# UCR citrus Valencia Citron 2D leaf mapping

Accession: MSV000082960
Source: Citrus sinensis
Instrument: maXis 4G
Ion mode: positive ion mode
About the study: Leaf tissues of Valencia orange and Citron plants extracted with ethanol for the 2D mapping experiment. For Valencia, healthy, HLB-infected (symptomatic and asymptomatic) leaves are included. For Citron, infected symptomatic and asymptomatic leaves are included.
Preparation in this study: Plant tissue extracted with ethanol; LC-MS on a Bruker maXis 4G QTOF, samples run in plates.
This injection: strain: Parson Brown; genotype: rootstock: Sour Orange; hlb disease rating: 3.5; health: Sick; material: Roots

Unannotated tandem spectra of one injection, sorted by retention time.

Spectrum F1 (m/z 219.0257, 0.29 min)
172.0953 100
219.0264 91
208.0261 32
87.0425 23
99.0095 20
170.0796 18
173.1006 17
126.0900 16
145.0506 14
217.2529 14
103.0400 12
208.9776 11
85.0324 11
160.0580 11
200.0877 10
203.0525 10
97.0267 10
127.0381 10
174.9687 9

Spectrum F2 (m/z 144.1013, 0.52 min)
144.1000 100
125.9852 12
84.9542 9
122.0179 8
127.0419 8
118.9346 6
98.9865 4
102.9696 4
114.9680 4
132.9757 3

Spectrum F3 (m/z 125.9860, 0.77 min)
84.9596 100
102.9678 34
120.9759 8
116.9866 6
78.9953 4

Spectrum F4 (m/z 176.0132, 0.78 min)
84.9602 100
176.0167 98
157.9942 89
170.9646 81
120.9537 68
125.0039 68
147.0443 55
167.0251 51
126.0050 45
136.9751 43
158.9729 43
166.9894 43
134.9434 40
104.0042 34
133.9588 30

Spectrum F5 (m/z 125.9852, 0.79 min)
84.9591 100
102.9702 37
120.9675 7
99.0051 6
106.9905 6
105.0242 6
97.0072 4
115.0071 4

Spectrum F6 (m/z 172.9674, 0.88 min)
84.9592 100
162.0086 39
143.9879 38
133.9841 38
150.0146 22
102.9708 16
156.9579 15
161.0149 14
132.0079 14
125.9842 13
172.9668 13
163.0055 10
118.9226 10
88.9528 9
131.9501 9
120.9807 8

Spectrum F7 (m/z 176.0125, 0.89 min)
176.0141 100
84.9580 62
158.0031 61
88.9523 49
146.9805 43
146.9598 34
77.0077 32
144.9833 31
107.0172 30
138.9499 30
130.0127 29
170.0114 27
152.0198 26
147.9877 25

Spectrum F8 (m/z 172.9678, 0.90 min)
84.9615 100
125.9837 63
162.0031 59
133.9764 47
143.9955 47
142.9850 45
102.9694 25
158.9871 22
84.9433 21
157.0049 19
121.9974 17
130.9592 16
149.9730 14
164.9598 14
171.0564 14
132.0012 13
120.9754 13
131.9271 13
167.0261 12
128.0196 11
146.0322 10
138.9449 10
144.9580 10
150.0172 10
133.9264 9
144.9948 7

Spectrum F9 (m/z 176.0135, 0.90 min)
176.0124 100
84.9625 34
173.9937 25
158.9946 23
88.9517 23
164.9672 22
134.9867 16
156.9756 16
157.0137 15
133.9250 13
158.0025 11
149.0051 10

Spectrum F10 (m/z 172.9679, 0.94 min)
84.9593 100
143.9972 66
125.9860 38
150.0153 24
120.9792 21
111.9858 18
116.9679 18
133.9668 18
127.0737 16
146.0276 16
172.9651 15
102.9692 14
161.9987 14
92.9508 12
131.9332 11
155.1018 11
126.9840 10
154.9260 10
156.9568 10
149.9979 9
142.9815 6

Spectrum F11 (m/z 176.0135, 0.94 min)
156.9628 100
125.0009 70
172.9659 56
122.0168 45
176.0123 42
152.9563 39
166.9829 38
100.9911 35
146.9812 32
149.0248 32
124.9785 27
158.0811 27
158.0064 21
148.0192 18
158.9677 18

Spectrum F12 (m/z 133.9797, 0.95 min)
133.9776 100
125.0032 47
131.9700 33
119.0301 29
124.9713 27
116.9309 17

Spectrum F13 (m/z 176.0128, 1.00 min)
176.0115 100
84.9578 47
149.9663 42
92.8987 36
157.9980 34
106.9894 32
120.9075 31
156.9659 30
147.9917 26
158.9658 26
165.9627 26
147.9512 23

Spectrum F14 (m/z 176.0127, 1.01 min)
125.0010 100
157.9999 99
153.0013 60
170.9655 49
79.0015 44
136.9146 41
140.0490 41
114.9694 40
152.9522 34
169.9962 33
84.9547 31
134.9430 30
133.9204 24
158.9744 24
165.9965 24
138.9484 23

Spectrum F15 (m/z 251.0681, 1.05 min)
234.9495 100
155.0205 39
185.9682 32
191.1186 30
240.1399 29
164.9812 26
99.9881 25
172.9517 24
172.9657 24
181.9231 24
166.0853 23
229.0863 23
248.9427 23
236.9526 19
230.0880 18
216.9252 17
198.9295 15
226.9363 14
230.0404 12

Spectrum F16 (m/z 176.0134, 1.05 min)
156.9678 100
170.9720 67
117.9846 63
157.9596 61
166.9891 57
152.9550 54
173.9814 54
150.0038 52
151.9636 52
158.0015 50
124.9679 41
153.9576 41

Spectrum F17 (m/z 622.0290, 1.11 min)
622.0275 100
540.0084 16
517.3505 8
351.9763 8
491.3091 7
606.6521 7
526.9324 6
274.9243 6
106.0355 6
494.2774 6
500.4756 6
552.6737 5
420.3395 5
167.9399 5
290.9314 5
469.4750 5
212.9017 5
384.0854 5
248.9207 4
596.7313 4
245.9308 4
358.8853 4
391.9619 4
457.9774 4
600.7397 4
287.9472 4
464.8703 4
492.7260 4

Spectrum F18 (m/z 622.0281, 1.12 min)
622.0286 100
540.0037 12
512.3350 11
540.9985 9
455.9803 8
487.5055 8
290.9261 7
289.9360 7
530.7420 7
243.9485 7
448.7890 6
528.7487 6
186.9518 6
191.9569 6
360.3864 6
477.9891 6
305.9553 5
473.4883 5
393.4763 5
406.9208 5
227.9879 5
399.2845 5
489.7772 5
562.9272 5
288.9934 4
321.1664 4
476.0177 4
477.8670 4

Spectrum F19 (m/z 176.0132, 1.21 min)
176.0160 100
125.0022 57
173.0553 56
156.9638 46
158.0009 40
106.9934 39
150.0102 33
92.9456 30
134.9864 30
160.9792 29
170.9320 27
84.9592 25
161.0257 25
138.9529 21
143.0072 19
170.9596 19
134.0800 18

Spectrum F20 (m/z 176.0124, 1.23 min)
158.0008 100
138.9455 81
169.9957 54
156.9592 50
168.9260 47
150.0034 44
106.9889 43
174.0558 43
162.9757 40
116.9729 39
141.0333 39
148.0495 37
140.9548 36
134.9432 30
137.0208 30
148.0161 30
166.9853 30
115.9793 24
120.9740 24
159.9530 23
151.9394 19

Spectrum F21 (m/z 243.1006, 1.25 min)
243.1044 100
189.0562 90
131.0480 37
159.0443 36
203.0852 34
187.0397 30
190.0600 25
214.0446 23
221.9279 21
237.0219 21
237.1226 20
229.1933 19
221.0441 18
130.9685 17
160.0386 17
113.0506 17
201.0571 17
127.0455 15
214.9353 15
196.9978 14
152.0599 14
173.0654 14
151.0415 13
170.9986 13
203.1812 13
154.0778 12
185.0580 12
196.9122 12

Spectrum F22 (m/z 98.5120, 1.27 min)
87.0046 100
96.0099 85
91.0283 29
90.9488 21

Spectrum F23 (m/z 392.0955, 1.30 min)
392.0949 100
230.0426 25
308.1439 12
248.1202 11
369.8868 10
374.9011 8
244.0596 7
371.0378 7
232.0574 7
298.6811 7
229.0944 7
147.0489 6
241.9335 6
350.0754 6
383.0245 6
338.8601 6
384.0349 6
203.1806 6
350.9003 6
303.0338 6
127.0375 5
234.9928 5
161.0070 5
237.0318 5
349.0963 5
149.0205 5
364.8558 5
154.9348 5

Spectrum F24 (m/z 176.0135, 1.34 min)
158.0141 100
151.9372 91
152.0064 89
152.9463 74
153.0037 66
158.9557 60
133.9297 57
157.9913 34
159.9394 31

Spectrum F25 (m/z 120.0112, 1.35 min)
120.0122 100
115.0072 16
118.0116 13
96.9968 10
91.0521 7
110.9763 7

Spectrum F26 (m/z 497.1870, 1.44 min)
497.1848 100
308.1440 77
290.1356 46
146.0619 15
147.0444 15
272.1141 8
188.0717 7
495.1944 6
146.0881 5
105.0352 5
291.1367 5
372.1172 5
456.4355 5
409.9913 4
148.0452 4
420.9318 4
229.0881 4
193.1248 4
495.2504 4
396.9225 4
86.0523 4
139.1235 4
255.1127 4
351.9369 4
366.0907 4
147.0208 4
232.9495 4
248.1217 4

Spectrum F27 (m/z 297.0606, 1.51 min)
105.0328 100
147.0441 28
106.0368 27
136.0625 27
276.0862 18
179.9368 15
261.0341 15
153.0684 13
295.0958 13
91.0612 12
273.7603 11
278.0334 11
237.0576 10
295.0732 10
77.0393 10
129.0717 10
230.0871 10
285.0411 10
201.0131 9
243.0293 8
175.0396 8
279.0577 8
106.8554 7
273.3264 7
178.8599 5
279.1439 5
168.9698 5

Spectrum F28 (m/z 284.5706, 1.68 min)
273.0615 100
163.0365 91
237.0261 32
282.0686 21
144.9540 15
189.0141 14
153.0313 13
186.9703 13
262.9481 12
159.0621 12
264.0541 12
255.0153 11
261.9131 11
262.9769 11
143.1403 11
165.0919 10
274.0635 10
179.0192 10
191.0474 10
263.8941 10
197.0240 9
221.1147 9
239.0688 9
254.9786 9
98.9792 9
124.9930 9
173.0252 9
209.9622 9

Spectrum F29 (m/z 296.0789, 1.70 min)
273.0638 100
163.0391 94
105.0376 36
273.0251 29
255.0511 26
201.0056 22
264.0556 20
147.0457 19
237.0305 19
106.0395 17
145.0475 17
219.0173 16
161.0916 14
283.9160 14
216.9642 14
177.0112 13
205.0851 13
282.0686 13
250.0582 12
271.0611 12
208.0305 11
248.9838 11
84.9580 11
151.0264 10
234.1273 10
292.0410 10
182.0500 10
192.0221 10

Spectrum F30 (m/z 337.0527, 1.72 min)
337.0529 100
312.9317 7
294.9166 6
215.0095 4
335.0612 4
105.0331 4
294.7246 3
310.0692 3
313.0350 3
324.0478 3
148.8963 3
199.0693 3
276.9036 3
232.0506 3
207.0172 2
305.0929 2
335.1610 2
304.0539 2
159.0304 2
286.9688 2
325.0416 2
217.0170 2
171.0396 2
288.0701 2
319.0256 2
149.1377 2
185.0956 2
204.9331 2

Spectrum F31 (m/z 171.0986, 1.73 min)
171.0968 100
148.0178 27
150.0163 26
130.0068 17
144.0040 9
146.0630 9
148.9896 6
132.0010 5
149.0213 5
153.0051 5
88.0166 5
162.0092 5
147.9926 4
166.0036 4

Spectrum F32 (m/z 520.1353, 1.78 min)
520.1349 100
193.0494 71
355.1004 20
215.0317 10
331.0964 9
85.0291 8
501.1585 5
194.0515 5
285.0280 4
411.0591 4
279.0607 4
309.0292 3
219.0194 3
356.1091 3
339.0373 3
321.0271 3
237.0296 3
332.1036 3
147.0634 2
363.0353 2
270.0583 2
447.1041 2
233.0414 2
327.0383 2
201.0098 2
424.1106 2
288.0709 2
375.0811 2

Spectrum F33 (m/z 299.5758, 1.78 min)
279.0609 100
193.0495 98
237.0301 32
270.0549 22
297.0668 21
83.0487 16
280.0654 15
270.0057 14
285.0304 12
267.0144 12
178.0251 11
144.9579 11
289.2329 10
85.0208 10
164.9968 10
219.0141 9
116.9877 9
288.0688 9
199.9655 9
207.0199 9
215.0453 9
255.0502 9
240.0094 8
251.9904 8
264.9737 8
291.0158 8
257.0406 8
271.0360 8

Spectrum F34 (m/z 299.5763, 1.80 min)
279.0632 100
193.0480 96
297.0783 26
85.0299 26
285.0313 25
194.0580 24
288.0603 21
218.9904 19
231.0965 18
232.8797 16
171.9114 15
105.0333 15
297.0172 15
280.0403 14
93.0768 13
218.0308 13
270.0017 13
274.9145 12
274.9722 12
192.0440 11
254.0229 11
279.0070 11
216.9819 11
262.9456 11
270.9200 11
177.1652 10
227.0274 10
271.0536 10

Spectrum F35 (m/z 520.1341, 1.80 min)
193.0483 100
520.1357 88
215.0321 26
331.1006 20
355.0975 18
194.0510 8
178.0277 7
219.0205 6
182.9978 5
341.1371 5
498.5013 5
356.1052 5
302.0525 5
271.0870 4
124.9952 4
143.0017 4
203.0211 3
309.0381 3
444.0446 3
261.0259 3
276.0278 3
510.0065 3
518.1031 3
233.0387 3
251.9959 3
332.0887 3
396.1552 3
482.5851 3

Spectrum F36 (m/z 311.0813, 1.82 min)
279.0620 100
105.0330 33
193.0492 23
270.0560 13
285.0268 12
85.0291 11
270.0249 11
215.0373 11
129.0548 10
309.0323 10
158.8689 10
286.9015 9
311.0844 8
219.0188 8
278.2649 8
287.0628 7
148.0334 7
237.0233 7
251.9100 7
97.0262 7
207.1158 7
268.1051 6
217.0839 6
235.0538 6
290.0614 6
95.0514 6
163.8851 6
288.0647 6

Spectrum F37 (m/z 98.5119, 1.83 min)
87.0045 100
96.0056 52
90.9493 48
97.0092 41
86.0065 23
77.9988 20

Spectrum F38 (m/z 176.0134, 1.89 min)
176.0148 100
157.0943 67
131.9753 54
138.9544 48
171.9542 48
152.0358 46
155.0159 45
81.0688 39
158.9620 39
84.9632 38
130.9659 35
156.9590 32
117.0333 30
145.0271 29
165.0547 28
132.0032 19

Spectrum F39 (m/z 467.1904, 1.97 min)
467.1918 100
289.0507 54
465.2218 44
176.0698 18
177.0739 8
226.0402 8
296.9249 7
438.5098 6
315.1132 6
173.0534 5
361.1119 5
421.8419 5
457.8014 5
290.0540 5
398.1165 5
427.1094 5
243.0403 5
245.0634 4
464.8488 4
194.1023 4
344.7243 4
150.0601 4
259.0593 4
423.2318 4
294.0370 4
388.8937 4
418.0198 4
175.0446 4

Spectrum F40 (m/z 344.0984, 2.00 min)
134.0596 100
135.0632 16
123.1210 10
289.0315 9
281.9695 8
231.0964 8
121.0894 7
243.1710 7
290.9023 7
325.6649 7
136.0634 7
177.0076 7
127.0323 6
213.0831 6
81.0326 6
309.1496 6
175.0403 6
195.0209 6
202.8852 6
206.9553 6
299.0813 6
188.0065 5
116.0478 5
210.9734 5
222.0256 5
245.0539 5
342.2531 5
265.0750 5

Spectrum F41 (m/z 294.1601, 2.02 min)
294.1570 100
95.0886 44
207.0644 22
230.0415 21
252.0332 21
250.0375 20
262.9192 18
203.1796 16
172.0974 15
264.0768 15
248.8758 14
202.9711 14
246.0569 14
179.0469 13
175.0403 12
287.8797 12
147.1192 11
223.0243 11
205.0450 11
250.9372 11
144.0780 10
186.9201 10
245.0279 10
133.0593 10
225.1443 10
229.0853 10
263.0032 10
265.9618 10

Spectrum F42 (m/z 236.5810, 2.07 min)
187.0412 100
230.0990 61
234.9486 50
185.0879 30
184.9665 28
137.8411 25
173.0646 24
183.0557 23
121.0671 22
131.0500 22
194.0499 22
184.0584 20
225.0264 20
141.0676 19
185.0490 19
228.0632 19
127.0313 18
129.0765 17
205.0796 17
226.0817 17
198.9233 17
200.0719 17
215.0722 17
224.0150 17
231.0732 17
99.9860 16
150.0274 16
190.0985 16

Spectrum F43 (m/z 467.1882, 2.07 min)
467.1890 100
289.0473 27
428.1540 9
407.8344 9
422.8152 9
131.0476 9
388.8883 8
452.8083 8
160.0732 7
176.0040 7
285.8937 7
380.4562 7
383.0486 7
291.0313 6
435.0678 6
310.9106 6
446.8058 6
198.9911 6
306.0765 6
186.0574 6
366.0589 6
290.0129 6
357.1218 6
240.0878 5
281.0670 5
419.8222 5
448.8823 5
195.0574 5

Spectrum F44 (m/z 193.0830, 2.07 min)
193.0834 100
155.0850 10
170.0418 9
177.0775 9
152.0687 9
152.9474 9
161.0329 8
158.0117 5
182.0713 5
184.9691 5
135.0443 5
176.1013 5
157.0596 5
181.0960 3

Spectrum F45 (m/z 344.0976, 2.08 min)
134.0598 100
135.0600 10
163.0759 7
263.0085 6
342.2117 5
163.1491 5
274.7781 4
177.0676 4
252.1130 4
268.9380 4
310.8683 4
322.0633 4
272.8804 3
182.0251 3
264.9158 3
105.0399 3
267.0031 3
156.9925 3
263.9955 3
160.0864 3
142.9599 3
157.0799 3
177.0031 3
326.0771 3
243.1758 2
342.0026 2
91.0566 2
266.9431 2

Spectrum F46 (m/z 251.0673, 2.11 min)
206.0801 100
120.0800 49
251.0691 49
188.0680 30
177.0020 22
207.0827 21
123.0391 16
235.9389 16
102.8895 16
228.1777 15
123.0696 14
182.9426 14
212.9593 13
120.0479 13
234.0766 13
247.0772 13
194.9955 13
243.9389 13
241.9375 12
193.0553 9
192.0632 9
212.9929 9
243.9588 9
121.1026 8
146.0595 8
198.9097 8
220.0537 8
186.9942 8

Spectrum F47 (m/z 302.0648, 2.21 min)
289.1113 100
223.0851 16
280.1082 16
283.1252 11
214.0893 8
271.1061 7
91.0567 7
290.1151 7
293.0581 6
291.1145 5
208.0863 5
136.8736 5
202.0874 5
283.2479 5
213.0862 4
281.0131 4
158.9998 4
277.3326 4
149.0971 4
189.0079 4
285.7634 4
217.0822 4
248.2582 4
291.0057 3
233.0708 3
235.9879 3
189.0413 3
201.0072 3

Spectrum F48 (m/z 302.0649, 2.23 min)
289.1112 100
280.1116 28
191.0436 13
235.1053 11
238.0788 10
228.0887 9
180.0544 8
283.0732 8
201.0030 8
265.0091 8
172.0528 7
283.1495 7
290.1269 7
271.9832 7
121.1008 7
223.0610 7
261.0421 7
237.0276 7
299.0345 7
151.1142 6
95.0494 6
177.0039 6
241.0551 6
116.9868 6
162.9692 6
221.9330 6
227.0256 6
285.0390 6

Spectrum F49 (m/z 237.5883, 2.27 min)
203.0692 100
230.0945 48
127.0309 25
186.1038 24
175.0388 14
187.0382 12
204.0736 11
231.0963 6
147.0446 4
188.0428 3
176.0408 3
187.1076 3
143.0223 3
205.0718 3
231.9333 2
100.0220 2

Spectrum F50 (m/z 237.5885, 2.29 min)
203.0692 100
230.0951 45
186.1039 42
127.0321 31
175.0395 22
204.0721 14
231.0986 10
187.0340 9
185.0995 4
227.0811 4
147.0756 4
232.0971 4
183.0829 4
235.9632 4
171.0422 4
181.0630 4
131.0485 4
188.1012 3
154.0813 3
147.0452 3
155.0855 3
211.0736 3
132.0535 3
204.0369 3
129.0224 3
218.9389 3
129.0663 3
173.0417 3

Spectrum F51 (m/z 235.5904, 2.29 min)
203.0692 100
230.0970 68
185.0984 42
127.0332 35
211.0759 33
186.1054 26
175.0395 23
227.0719 18
229.0840 16
204.0749 15
182.0718 13
183.0802 12
187.0389 11
184.0593 11
155.0833 9
181.0645 8
126.0256 8
224.0965 7
152.0630 7
213.0523 7
167.8798 6
185.0582 6
171.0514 6
216.0581 6
126.0121 6
153.0747 6
129.0654 6
170.0822 6
